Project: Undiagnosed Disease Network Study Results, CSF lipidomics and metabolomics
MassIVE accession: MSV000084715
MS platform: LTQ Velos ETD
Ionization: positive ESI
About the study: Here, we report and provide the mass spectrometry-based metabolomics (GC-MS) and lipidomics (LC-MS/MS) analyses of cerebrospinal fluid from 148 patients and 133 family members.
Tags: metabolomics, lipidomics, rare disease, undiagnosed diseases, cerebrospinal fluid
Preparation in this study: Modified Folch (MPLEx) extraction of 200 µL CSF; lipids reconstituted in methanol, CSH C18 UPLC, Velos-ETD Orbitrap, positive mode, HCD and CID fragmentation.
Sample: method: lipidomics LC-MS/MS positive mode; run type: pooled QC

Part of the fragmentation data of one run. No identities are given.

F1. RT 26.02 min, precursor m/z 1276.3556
Peak m/z	RelativeIntensity
355.0834	100
429.0802	99
503.0884	65
281.0421	34
341.0558	28
325.0849	10
1259.4475	10
577.1400	8
415.0579	8
1258.5883	7
267.0085	6
298.9848	6
359.0093	5
326.9676	5

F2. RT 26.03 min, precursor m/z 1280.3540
Peak m/z	RelativeIntensity
355.0679	100
429.1283	80
431.1244	79
356.1035	71
357.0959	67
430.1166	63
505.1412	49
281.0474	40
503.0950	40
504.1027	35
1263.4711	32
506.1948	28
358.0794	27
341.0651	25

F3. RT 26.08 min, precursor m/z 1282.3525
Peak m/z	RelativeIntensity
357.0557	100
355.1365	85
431.1869	81
356.0703	74
432.1231	59
343.0114	53
433.1614	52
358.0743	52
429.1409	51
505.1552	50
430.1549	48
507.1212	45
506.1871	42
1265.5229	42

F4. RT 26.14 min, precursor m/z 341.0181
Peak m/z	RelativeIntensity
324.9885	100
326.0127	36
323.2652	28
281.2586	11
283.1482	7
327.1137	6
295.1672	6
267.2393	6
253.2081	5
299.2558	5
322.3570	4

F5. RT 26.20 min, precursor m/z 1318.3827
Peak m/z	RelativeIntensity
1291.4235	100
1280.5680	81
1299.5824	72
1278.1364	35
1264.4661	32
541.3604	32
984.7571	27
1258.5338	26
878.4857	26
1301.1300	20
1302.2227	19
1259.7798	18
1285.4377	13
1183.3951	11

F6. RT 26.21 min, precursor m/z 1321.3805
Peak m/z	RelativeIntensity
1261.3933	100
1271.1387	60
714.4970	44
1301.8859	34
979.7531	34
1171.6644	29
971.6755	27
1001.8112	21
972.8022	19
1282.8223	18
1306.5005	13
1275.7236	9
1298.6351	8
1160.1393	7

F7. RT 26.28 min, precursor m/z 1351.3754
Peak m/z	RelativeIntensity
221.0851	100
281.0522	84
149.0455	70
225.0437	65
341.0191	64
299.0627	58
355.0712	58
285.0106	44
359.0306	41
207.0331	28
239.0960	26
267.0000	25
147.0662	23
282.0522	20

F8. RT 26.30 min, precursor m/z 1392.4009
Peak m/z	RelativeIntensity
1392.3920	100
1375.9274	51
1339.3354	28
1331.1044	22
1327.0109	21
1374.9629	13
1347.3259	12
1135.0593	11
928.6711	11
1067.1542	4

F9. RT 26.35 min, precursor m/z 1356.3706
Peak m/z	RelativeIntensity
431.0928	100
355.0440	87
430.0886	84
429.0173	83
432.0624	80
357.0583	77
505.0905	51
356.1086	46
433.1302	40
506.1934	38
343.1006	33
358.1022	32
1339.2075	31
327.0174	30

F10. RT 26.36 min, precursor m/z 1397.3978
Peak m/z	RelativeIntensity
1356.7080	100
1335.6174	99
1362.3826	86
1306.1559	68
492.8902	68
1333.9897	56
355.0749	55
1329.1304	46
429.3343	46
1087.1680	41
1359.2013	38
1340.8136	38
346.1102	35
1195.6206	35

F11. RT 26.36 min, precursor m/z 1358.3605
Peak m/z	RelativeIntensity
1358.3536	100
431.1747	1
357.1125	1
432.0703	1
433.1331	1
430.0873	1
355.0951	1
505.2537	1
507.1791	1

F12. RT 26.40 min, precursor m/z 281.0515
Peak m/z	RelativeIntensity
263.3006	100
207.1590	49
169.2044	28
264.2801	15
205.9667	15
245.2719	15
235.1859	14
179.2172	12
267.0168	9
222.1737	9
125.1126	8
239.1259	7
187.1534	7
197.2408	6

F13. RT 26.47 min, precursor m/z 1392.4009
Peak m/z	RelativeIntensity
1264.2550	100
1373.8402	81
1326.0719	54
1362.6837	54
1371.3873	46
1338.8180	31
1348.7894	24
938.9906	23
1333.8143	22
1376.4708	17
1357.6406	17
1340.8978	16
1327.1353	14
1377.5458	12

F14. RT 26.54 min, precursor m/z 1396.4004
Peak m/z	RelativeIntensity
1378.6792	100
1144.8402	83
1126.0360	44
1377.5197	40
1379.3048	38
1308.0208	36
1303.4742	35
1394.0640	34
1161.4502	34
1337.8125	33
864.4127	28
1374.5968	27
1360.5670	27
1246.1367	27

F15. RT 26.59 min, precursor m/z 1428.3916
Peak m/z	RelativeIntensity
429.0469	100
431.1337	69
355.0052	68
430.0488	55
356.0576	52
357.0408	48
341.0622	37
504.1209	35
503.0505	33
505.1047	33
432.0970	21
343.0532	20
342.0487	19
506.1965	17

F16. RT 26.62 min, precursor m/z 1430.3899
Peak m/z	RelativeIntensity
1395.4829	100
1000.4733	96
149.0457	95
1123.2383	88
282.0488	84
218.1141	81
1396.5758	80
795.6505	79
281.0482	79
955.1163	75
465.1516	74
399.8519	73
768.6060	72
1003.4022	71

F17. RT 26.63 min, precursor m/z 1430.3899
Peak m/z	RelativeIntensity
431.0454	100
357.0437	66
355.0811	63
356.0935	62
430.0659	58
429.0751	52
433.0600	47
432.0684	45
343.0363	41
505.0934	40
506.1057	34
341.0726	32
504.0545	32
507.1918	29

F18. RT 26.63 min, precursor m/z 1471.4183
Peak m/z	RelativeIntensity
1471.4078	100
1460.3811	58
1411.2220	43
338.9342	39
1340.9833	39
1397.6089	35
1399.5477	35
1250.3441	33
1106.4952	27
490.1074	25
1216.1687	24
1383.1072	24
1420.2288	23
1413.3896	18

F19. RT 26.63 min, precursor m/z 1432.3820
Peak m/z	RelativeIntensity
431.0355	100
357.0327	87
432.1561	69
506.1332	68
433.1198	64
356.0574	63
505.0658	61
507.2440	53
358.0639	53
430.0605	48
359.1281	46

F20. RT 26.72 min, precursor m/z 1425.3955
Peak m/z	RelativeIntensity
429.0981	100
355.0715	77
503.1512	39
430.1324	39
431.1290	25
356.1653	24
341.0275	23
504.1501	20
505.1493	18
324.9753	14
357.0732	14
342.0525	10
415.1864	9
327.0067	7

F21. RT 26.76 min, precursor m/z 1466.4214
Peak m/z	RelativeIntensity
1450.2284	100
1103.3785	82
1427.3959	43
1451.2941	42
1448.6266	42
1414.0586	41
1449.3123	29
847.5251	28
1019.6178	27
1453.5609	26
1417.2686	26
1446.1077	26
1239.0597	21
1420.0557	18

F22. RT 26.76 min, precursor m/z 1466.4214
Peak m/z	RelativeIntensity
1406.2867	100
1449.3484	80
1085.2495	51
1421.7177	46
1448.0411	41
1451.3984	38
1036.2340	37
1020.8029	34
1293.6764	29
1457.5383	27
1435.2875	23
357.1797	22
1375.9747	21
1133.7589	21

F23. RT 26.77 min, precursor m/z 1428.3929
Peak m/z	RelativeIntensity
429.1116	100
1428.4124	87
431.1446	82
430.0937	74
505.1674	60
355.0459	52
357.1698	48
356.1543	42
503.0132	36
432.1149	32
1410.8116	26
504.0898	24
343.0627	24
342.0794	20

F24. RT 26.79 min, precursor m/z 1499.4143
Peak m/z	RelativeIntensity
221.0849	100
281.0520	94
149.0453	86
225.0434	85
341.0190	72
299.0626	65
355.0710	55
285.0103	45
207.0331	36
359.0294	35
266.9996	33
400.9864	26
239.0960	25
282.0517	24

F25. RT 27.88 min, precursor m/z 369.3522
Peak m/z	RelativeIntensity
369.3496	100
243.1841	82
161.1212	61
233.1985	56
259.2241	54
287.2435	52
135.0928	46
203.1563	45
257.1798	42
189.1374	41
147.0844	37
215.1452	31
175.1220	31
273.2066	31

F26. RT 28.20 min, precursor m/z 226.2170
Peak m/z	RelativeIntensity
86.1199	100
166.1374	87
100.1096	86
167.1139	68
141.1039	47
168.1734	39
208.1738	19
150.1899	17
72.0529	12
209.2409	10
169.2127	8
127.1274	5

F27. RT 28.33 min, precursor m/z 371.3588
Peak m/z	RelativeIntensity
371.3599	100
148.1210	2
147.1174	2
260.2465	2
162.1361	2
135.1174	2
244.2155	2
216.1835	2
161.1334	2
261.2497	1
136.1206	1
150.1368	1
149.1319	1
190.1677	1

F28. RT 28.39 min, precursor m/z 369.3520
Peak m/z	RelativeIntensity
243.1973	100
161.1346	69
233.2041	69
287.2492	60
135.1002	55
259.2159	55
203.1886	55
257.1946	55
189.1518	47
147.1252	41
273.2545	41
215.1555	36
149.1244	35
175.1291	35

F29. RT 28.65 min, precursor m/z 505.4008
Peak m/z	RelativeIntensity
496.8812	100
487.3123	57
488.2677	56
447.2684	38
445.4101	23
444.7204	21
497.5125	19
421.1028	14
446.2314	12
385.0594	12
443.2213	12
387.2458	12
419.9150	11
253.2228	11

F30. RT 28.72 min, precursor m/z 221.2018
Peak m/z	RelativeIntensity
203.1972	100
204.1320	80
161.9561	42
191.9524	28
175.1038	25
161.1067	23
109.1223	22
177.1791	19
136.1548	14
165.0954	14
179.2234	12
145.1272	12
193.1473	8
150.0693	7

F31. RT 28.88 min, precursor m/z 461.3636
Peak m/z	RelativeIntensity
303.0905	100
289.1297	95
141.1097	77
155.1387	62
99.0964	41
307.2778	39
85.1033	38
321.2199	29
403.3063	13
443.2615	11
149.0572	9
401.1614	8
83.0951	8
113.0892	6

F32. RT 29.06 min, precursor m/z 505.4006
Peak m/z	RelativeIntensity
496.7893	100
488.3388	65
487.4138	63
447.2527	40
497.4434	36
445.1904	29
463.9606	13
431.3914	10
417.2741	10
429.2967	10
283.0695	10
446.2223	9
319.2945	8
339.0096	8

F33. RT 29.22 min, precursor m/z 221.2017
Peak m/z	RelativeIntensity
203.1966	100
204.1461	36
179.1491	28
162.0980	27
163.1387	22
175.0930	21
173.1472	14
180.1888	11
177.9989	9
123.0770	8
164.1276	7
147.0868	5
191.1511	5
174.0845	5

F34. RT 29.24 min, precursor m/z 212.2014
Peak m/z	RelativeIntensity
86.1093	100
152.0976	35
153.1845	23
123.1385	14
194.2010	10
195.1624	8
124.1568	4
166.2134	4

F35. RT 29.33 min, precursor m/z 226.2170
Peak m/z	RelativeIntensity
226.2195	100
166.1552	59
167.1704	43
141.1486	33
168.2073	19
208.2314	15
209.2633	13
150.1946	8
169.2055	7
165.1022	5
185.0382	4
155.1988	3

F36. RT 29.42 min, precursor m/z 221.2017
Peak m/z	RelativeIntensity
221.2037	100
203.1636	13
204.1882	9
175.2008	5
163.1595	4
161.1667	4
161.9771	3
164.1723	3
193.1679	3
165.1585	3
136.0179	2
179.2230	2
137.0828	2
177.0514	1

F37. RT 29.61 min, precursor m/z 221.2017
Peak m/z	RelativeIntensity
203.0870	100
204.1797	60
161.9757	52
161.1299	27
175.1759	18
164.2144	17
193.1721	17
178.7826	16
81.0543	11
133.1580	10
163.1742	7
136.1027	6
137.1493	6
111.1098	5

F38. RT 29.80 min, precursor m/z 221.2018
Peak m/z	RelativeIntensity
203.0819	100
175.1551	50
204.1230	44
160.9905	30
162.0213	28
193.2443	23
163.1708	19
173.0031	17
179.1402	15
151.0882	11
136.0697	7
124.0616	7
165.0905	6
143.1378	5

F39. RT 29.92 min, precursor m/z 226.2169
Peak m/z	RelativeIntensity
226.2134	100
166.1040	66
167.2065	38
123.1494	10
150.1715	9
208.1898	9
209.2241	6
140.1373	5
184.2340	4
180.1647	3
126.1490	3
193.0571	3

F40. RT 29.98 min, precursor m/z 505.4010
Peak m/z	RelativeIntensity
497.1021	100
488.2465	46
487.3433	39
447.1671	34
445.1443	26
420.9697	13
463.5403	9
469.5372	8
448.2889	7
417.1559	7
446.2754	7
461.1600	6
276.9291	6
419.6598	6

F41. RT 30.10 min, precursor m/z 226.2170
Peak m/z	RelativeIntensity
166.0785	100
86.1180	69
141.1786	53
167.1368	53
168.1648	24
208.1835	16
122.9808	15
150.1674	13
209.2505	9
184.1484	7
127.1464	6
140.1214	6
154.0825	5
155.0970	5

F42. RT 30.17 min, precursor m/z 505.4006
Peak m/z	RelativeIntensity
497.1508	100
487.5024	60
447.1787	42
488.3430	41
445.2137	39
446.3717	13
421.0268	13
461.4267	12
448.1637	10
387.2451	10
470.4567	9
469.4603	8
437.2578	8
431.0867	7

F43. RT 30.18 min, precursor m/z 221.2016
Peak m/z	RelativeIntensity
203.1719	100
204.1794	61
162.0196	57
161.1584	47
175.1922	29
164.1117	26
179.1043	21
193.2121	19
163.0747	18
173.1030	15
133.0639	13
136.1346	12
58.9771	10
177.1523	10

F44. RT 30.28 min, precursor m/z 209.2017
Peak m/z	RelativeIntensity
191.1695	100
149.0363	79
152.1838	64
166.9569	63
139.1214	50
192.2392	37
124.1306	24
109.9361	8
135.1334	6
181.1155	6

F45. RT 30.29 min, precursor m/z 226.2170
Peak m/z	RelativeIntensity
166.0952	100
100.1121	81
167.1768	54
141.1358	41
123.1625	20
208.1776	17
150.1003	14
209.2031	11
155.1756	6
127.0610	5
165.2164	5
180.1253	4

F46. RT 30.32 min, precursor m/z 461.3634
Peak m/z	RelativeIntensity
289.1066	100
303.0766	80
141.1151	75
155.0485	58
99.0792	43
85.0932	40
307.1853	32
321.1526	26
443.2279	12
403.2003	12
149.0145	10
83.0963	8
401.2227	7
452.8650	6

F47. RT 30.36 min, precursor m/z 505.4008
Peak m/z	RelativeIntensity
496.9983	100
487.4232	38
447.2484	33
488.3156	23
445.1911	22
469.4392	14
446.1807	13
419.9288	10
463.0110	9
421.0217	8
354.9944	7
431.3266	7
464.4217	7
197.0175	7

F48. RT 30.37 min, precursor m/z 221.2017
Peak m/z	RelativeIntensity
203.1713	100
204.1142	61
162.0612	33
161.0800	26
178.9579	24
165.0798	17
193.2107	17
135.1139	17
59.0784	13
133.1504	10
123.0096	9
149.1352	8
173.2250	7
113.1296	5

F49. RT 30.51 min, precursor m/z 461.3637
Peak m/z	RelativeIntensity
289.0967	100
303.0732	89
141.1436	85
155.1034	72
99.0976	43
85.1128	43
307.1850	42
321.1747	26
443.2480	13
403.1443	13
401.1266	12
149.0422	8
83.0467	6
166.9549	4

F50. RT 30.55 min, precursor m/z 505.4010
Peak m/z	RelativeIntensity
497.1194	100
447.2169	36
488.3740	34
487.3454	33
445.1605	21
446.1893	14
469.3091	13
387.1720	13
496.3989	12
252.9816	12
470.3285	11
430.8401	10
461.2751	9
459.2184	9

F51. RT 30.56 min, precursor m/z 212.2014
Peak m/z	RelativeIntensity
141.1248	100
72.1039	98
152.1927	68
194.1727	30
123.1539	23
154.1893	21
195.1368	21
57.9757	13
127.1558	11
170.1503	10
126.0827	10
112.1273	7
124.1683	7
176.2198	5

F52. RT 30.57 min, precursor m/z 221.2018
Peak m/z	RelativeIntensity
203.0831	100
204.0776	74
162.0633	66
175.1263	49
161.0699	35
165.1190	29
193.2107	25
177.0667	19
180.0480	13
179.1862	12
125.1627	11
113.1149	10
163.1607	10
144.0963	6

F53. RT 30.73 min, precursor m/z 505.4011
Peak m/z	RelativeIntensity
505.4012	100
496.9131	59
488.3333	35
445.1820	26
447.2642	25
487.3868	22
497.5749	16
446.2847	12
421.0158	9
448.2004	8
417.3032	5
205.1287	4
420.0497	4
356.0567	4

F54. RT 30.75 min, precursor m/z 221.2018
Peak m/z	RelativeIntensity
203.2402	100
204.1309	53
162.0318	52
161.0136	43
179.2143	42
175.1162	37
193.1840	22
165.1974	18
136.1353	15
133.1378	14
173.1951	13
163.1229	12
137.0164	7
149.0405	6

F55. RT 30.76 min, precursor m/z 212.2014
Peak m/z	RelativeIntensity
100.1268	100
152.1557	87
141.0838	84
123.0951	29
194.1214	29
126.1149	15
155.1964	15
195.1559	13
170.1148	13
169.1726	12
58.0220	9
179.2131	6
178.2143	5
166.0161	5

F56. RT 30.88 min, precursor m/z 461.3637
Peak m/z	RelativeIntensity
289.1013	100
303.0445	84
141.1039	82
155.1505	64
99.0766	44
85.0930	41
307.0859	39
321.1127	28
403.2278	11
149.0342	11
83.0860	11
443.3050	9
288.2697	9
401.0794	9

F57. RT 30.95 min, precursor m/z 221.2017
Peak m/z	RelativeIntensity
203.1010	100
204.1831	61
160.9657	44
161.9577	39
175.1093	16
165.1790	12
177.1260	11
59.0837	11
111.1427	10
122.1089	9
179.1042	9
163.1487	7
109.1361	7
164.1274	6

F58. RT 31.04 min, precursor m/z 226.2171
Peak m/z	RelativeIntensity
166.0891	100
100.1124	78
86.0745	75
167.1712	48
141.1286	44
168.2008	27
208.2184	18
150.0927	14
123.1061	11
140.1237	8
184.1645	7
127.1686	6
169.1715	6
155.1695	5

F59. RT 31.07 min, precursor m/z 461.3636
Peak m/z	RelativeIntensity
289.0536	100
303.1609	79
141.1020	76
155.0806	63
99.0758	42
307.1343	42
85.0918	39
321.1906	28
403.0482	11
443.2240	9
148.9932	8
401.2386	8
113.1062	6
83.0483	6

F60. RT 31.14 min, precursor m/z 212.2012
Peak m/z	RelativeIntensity
212.1983	100
141.1631	79
152.1227	64
153.1658	34
194.2297	25
154.1912	22
195.1942	20
58.0435	13
155.1874	12
170.1477	12
126.1160	11
127.1417	9
138.0744	5
169.2032	5

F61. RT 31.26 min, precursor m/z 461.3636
Peak m/z	RelativeIntensity
289.0829	100
141.0862	77
303.1878	68
155.1308	59
99.1214	37
85.0763	35
307.1746	33
321.1690	27
403.1384	11
401.1190	9
83.1112	8
443.2682	8
149.0163	7
453.0592	5

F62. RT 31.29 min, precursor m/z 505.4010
Peak m/z	RelativeIntensity
496.9843	100
487.3985	43
488.4295	29
445.0680	28
447.1507	24
421.0669	14
446.2389	11
464.1884	8
253.0813	7
469.3663	6
389.1351	6
420.3759	6
355.2687	5
437.1418	5

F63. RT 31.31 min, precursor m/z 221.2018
Peak m/z	RelativeIntensity
203.0708	100
204.1523	51
161.0373	43
162.0773	32
175.1793	24
179.0813	20
133.0591	14
179.9852	12
177.1990	12
155.1740	12
193.0032	11
165.0753	9
137.1406	8
136.1408	7

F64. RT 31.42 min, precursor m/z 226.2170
Peak m/z	RelativeIntensity
166.1336	100
100.1118	75
86.0925	66
141.1090	48
167.1477	42
168.1606	19
150.1084	13
208.1792	13
209.2556	10
123.0906	9
184.1401	7
184.9248	5
169.2050	5
140.1052	5

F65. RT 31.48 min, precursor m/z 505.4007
Peak m/z	RelativeIntensity
496.7916	100
487.3142	58
488.3610	50
447.1388	42
421.0917	18
497.4124	18
445.0734	16
463.1916	11
459.0773	11
469.3763	10
446.1588	10
448.1367	10
420.0678	8
387.1936	8

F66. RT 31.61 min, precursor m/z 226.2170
Peak m/z	RelativeIntensity
166.0995	100
100.1151	75
86.0975	75
167.1239	51
141.1292	47
168.1716	25
208.1198	17
150.1183	14
123.1421	13
209.1296	13
169.1600	6
164.9380	6
155.1963	5
180.1913	4

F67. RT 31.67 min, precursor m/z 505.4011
Peak m/z	RelativeIntensity
496.8469	100
445.1296	65
488.2599	57
487.3219	52
447.2590	33
497.5314	27
421.0870	23
446.2891	21
387.1642	17
417.2733	17
448.1321	12
470.3025	12
392.8581	10
423.6931	10

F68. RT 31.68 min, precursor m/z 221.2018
Peak m/z	RelativeIntensity
203.2313	100
204.0967	71
161.1304	47
175.0548	45
162.0610	40
179.0517	27
193.0901	22
163.1797	21
165.2027	15
177.1509	13
158.1066	11
119.1317	10
173.1159	10
151.0965	7

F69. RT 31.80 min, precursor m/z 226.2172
Peak m/z	RelativeIntensity
166.0709	100
86.1063	77
100.1159	74
167.1669	55
141.1183	42
208.1241	17
150.1885	14
123.1329	13
209.2091	10
184.0788	9
140.1282	7
165.0842	6
184.9688	4

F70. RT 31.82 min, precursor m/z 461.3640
Peak m/z	RelativeIntensity
289.1764	100
303.0998	89
141.1331	86
155.0941	63
99.1137	39
85.1109	36
307.2095	35
321.1780	33
403.2266	13
443.3070	10
401.0692	10
149.0767	9
113.1395	8
288.3321	6

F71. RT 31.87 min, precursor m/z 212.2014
Peak m/z	RelativeIntensity
86.1081	100
100.1169	46
141.0435	46
152.1537	30
153.1942	19
194.2377	15
155.1784	9
57.9979	5

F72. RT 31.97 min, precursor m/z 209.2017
Peak m/z	RelativeIntensity
182.2091	100
191.0469	85
149.0715	72
152.1321	62
139.1362	61
166.9606	58
192.1100	35
124.1639	23
153.1498	19
151.1088	5
167.8620	5
138.0656	4

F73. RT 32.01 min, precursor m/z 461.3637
Peak m/z	RelativeIntensity
289.1483	100
303.1253	89
141.1374	86
155.1201	67
99.0770	45
307.1638	37
321.2020	26
452.8657	13
401.2022	10
403.2508	9
443.3101	9
149.0612	9
288.3590	9
83.0997	8

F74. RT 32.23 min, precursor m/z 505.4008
Peak m/z	RelativeIntensity
505.4052	100
496.8236	51
488.2893	28
487.4771	26
447.2479	19
445.2408	18
497.4396	11
437.0579	11
469.2740	10
446.4350	10
421.1349	10
253.1060	9
355.0972	9
420.2609	7

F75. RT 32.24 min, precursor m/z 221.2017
Peak m/z	RelativeIntensity
203.1582	100
162.0150	71
204.2059	63
179.1279	35
175.1373	28
163.1260	19
59.0027	18
151.1809	17
177.1874	13
179.8910	12
136.1791	12
193.1385	11
125.0620	9
173.2255	9

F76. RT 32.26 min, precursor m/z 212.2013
Peak m/z	RelativeIntensity
72.0980	100
152.1028	70
153.1965	48
195.2505	25
154.1253	23
155.1625	16
169.1738	11
140.0977	11
179.2260	10
58.0100	9
166.2008	9
124.1109	6
176.1056	5
180.1564	4

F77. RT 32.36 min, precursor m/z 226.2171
Peak m/z	RelativeIntensity
166.0816	100
86.0885	62
167.1527	40
141.1298	35
168.1877	21
150.1179	15
208.1256	12
209.2018	9
169.2091	8
184.2076	6

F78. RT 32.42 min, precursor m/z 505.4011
Peak m/z	RelativeIntensity
496.9473	100
487.3785	46
488.3280	42
447.2092	26
445.2756	24
446.1889	12
421.0872	10
461.3879	8
389.2607	8
429.3319	7
431.2423	7
269.0788	6
417.3441	6
387.0475	6

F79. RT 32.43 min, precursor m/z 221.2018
Peak m/z	RelativeIntensity
203.1338	100
204.0858	63
162.0304	56
161.0752	31
193.2067	29
175.1776	17
163.1144	15
164.1462	15
58.9139	9
138.9841	7
125.0321	7
180.0173	6
123.1243	5

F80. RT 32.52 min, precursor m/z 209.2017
Peak m/z	RelativeIntensity
182.1601	100
191.0246	84
149.0779	75
167.0525	69
139.1248	57
152.0944	57
192.2045	42
124.0158	30
166.1778	23
153.1309	22
138.1331	8
163.1547	7
206.2002	6
168.0312	5

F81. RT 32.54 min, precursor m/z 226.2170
Peak m/z	RelativeIntensity
226.2141	100
166.0495	96
100.1099	88
167.2143	61
141.0876	34
168.1858	29
123.0725	14
150.1549	10
208.1613	10
209.1296	8
72.0981	7
169.1899	7
184.2312	5

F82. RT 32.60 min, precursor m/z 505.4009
Peak m/z	RelativeIntensity
497.0735	100
487.3031	63
488.4099	38
447.1209	34
445.1654	29
420.7598	20
445.9528	13
253.0651	13
463.4341	12
423.0255	10
355.9186	8
405.3182	8
419.4658	7
417.3923	7

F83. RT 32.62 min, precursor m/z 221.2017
Peak m/z	RelativeIntensity
203.1941	100
162.0860	49
204.2309	45
161.0910	35
193.1555	25
175.1784	25
177.1467	20
179.1982	18
109.1321	14
147.1707	6
189.0998	6
151.1937	5

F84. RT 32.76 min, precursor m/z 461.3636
Peak m/z	RelativeIntensity
289.0594	100
141.0771	84
303.1434	74
155.0851	63
99.0881	44
307.1319	34
85.0644	34
321.1472	24
403.1299	16
443.2711	10
149.0039	10
83.0702	8
401.2148	8
452.7073	6

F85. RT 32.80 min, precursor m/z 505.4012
Peak m/z	RelativeIntensity
497.0751	100
487.3530	34
447.1767	29
445.2008	24
488.2499	20
417.3613	11
445.9940	10
420.0158	9
387.1233	9
355.0229	8
421.0293	6
383.7822	6
462.0924	6
347.2746	5

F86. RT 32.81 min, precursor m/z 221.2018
Peak m/z	RelativeIntensity
203.1682	100
162.0513	41
204.1086	38
161.0492	32
178.9832	24
164.1824	18
58.9629	17
175.1197	17
163.1227	17
193.0888	17
135.0966	13
81.9720	13
165.0675	12
150.1877	11

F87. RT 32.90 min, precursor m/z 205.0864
Peak m/z	RelativeIntensity
205.0855	100
147.0037	22

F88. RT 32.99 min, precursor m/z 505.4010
Peak m/z	RelativeIntensity
497.1120	100
488.4032	28
487.3598	26
447.2634	23
445.2010	20
446.1267	12
421.0564	11
355.0921	9
417.3777	8
387.1694	8
420.0274	8
499.9803	8
477.1290	7
431.2352	6

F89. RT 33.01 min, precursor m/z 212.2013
Peak m/z	RelativeIntensity
86.0772	100
100.1088	47
72.1048	43
141.1101	39
152.1211	29
153.1585	24
154.1381	18
195.1370	15
194.1720	11
127.1556	6
170.1606	6
124.1467	4

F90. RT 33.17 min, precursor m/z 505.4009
Peak m/z	RelativeIntensity
496.9900	100
487.4123	32
488.3182	30
447.1922	21
445.3448	13
446.2578	9
421.0387	9
420.0233	8
499.4613	7
387.1260	7
424.1538	6
469.4780	6
377.2526	6
389.1734	5

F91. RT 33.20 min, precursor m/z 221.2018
Peak m/z	RelativeIntensity
203.2504	100
162.0676	55
204.1621	51
161.0994	45
179.1834	28
177.1761	16
165.1157	14
172.9835	11
163.1348	10
133.0551	10
151.1646	10
125.1645	7
147.0565	7
121.1528	5
